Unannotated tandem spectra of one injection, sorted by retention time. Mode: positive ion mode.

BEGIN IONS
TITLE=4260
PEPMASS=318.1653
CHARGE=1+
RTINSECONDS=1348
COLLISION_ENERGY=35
201.103 31
207.081 9
230.224 3
231.136 5
261.254 4
284.083 88
302.050 100
303.182 16
311.127 7
311.811 5
END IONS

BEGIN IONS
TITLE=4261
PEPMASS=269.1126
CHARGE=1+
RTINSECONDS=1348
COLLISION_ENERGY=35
164.977 2
182.007 100
223.138 58
251.081 61
END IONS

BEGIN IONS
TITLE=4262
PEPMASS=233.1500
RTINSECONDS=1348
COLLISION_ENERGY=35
73.893 5
131.964 13
187.166 51
215.032 100
END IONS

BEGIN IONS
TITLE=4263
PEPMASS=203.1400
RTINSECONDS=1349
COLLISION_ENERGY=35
85.903 4
131.985 100
156.948 56
184.950 53
END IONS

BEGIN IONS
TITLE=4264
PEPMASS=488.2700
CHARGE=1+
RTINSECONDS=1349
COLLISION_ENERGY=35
229.041 20
258.112 30
260.052 100
275.099 41
318.181 44
341.265 56
342.210 37
469.542 31
470.339 92
471.254 17
END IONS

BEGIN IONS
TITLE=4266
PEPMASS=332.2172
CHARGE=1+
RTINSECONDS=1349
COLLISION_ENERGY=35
130.074 4
146.968 4
147.916 6
185.041 16
199.021 4
213.062 100
227.113 24
314.240 78
320.350 8
322.877 14
END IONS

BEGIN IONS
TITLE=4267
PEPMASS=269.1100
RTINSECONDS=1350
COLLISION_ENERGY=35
182.016 100
223.128 57
251.149 71
END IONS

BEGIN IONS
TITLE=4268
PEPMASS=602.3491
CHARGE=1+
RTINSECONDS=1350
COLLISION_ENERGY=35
242.246 11
290.185 49
303.304 46
313.188 43
361.192 100
418.340 21
527.255 26
583.632 38
584.467 64
585.448 25
END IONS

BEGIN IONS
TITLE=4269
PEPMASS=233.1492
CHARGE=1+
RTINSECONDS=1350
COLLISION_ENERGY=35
73.903 6
132.059 14
187.141 51
215.084 100
END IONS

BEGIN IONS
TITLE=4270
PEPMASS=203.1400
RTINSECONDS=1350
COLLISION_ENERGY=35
85.955 5
132.059 100
156.965 51
185.048 54
END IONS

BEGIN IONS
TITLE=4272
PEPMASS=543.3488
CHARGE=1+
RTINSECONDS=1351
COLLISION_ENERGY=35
185.123 4
226.180 16
244.156 63
295.262 7
313.268 11
331.181 100
444.420 4
507.417 6
513.333 9
525.399 80
END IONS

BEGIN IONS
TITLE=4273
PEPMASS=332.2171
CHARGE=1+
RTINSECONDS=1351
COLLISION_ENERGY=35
147.150 4
148.089 9
185.111 26
199.016 6
213.116 100
227.078 27
261.145 3
314.189 89
322.963 30
323.913 4
END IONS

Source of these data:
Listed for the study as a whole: food metagenome, blank sample
Mass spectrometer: LTQ-FT (Thermo Fisher Scientific)
Run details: organism: food metagenome; food: Natto
Dataset: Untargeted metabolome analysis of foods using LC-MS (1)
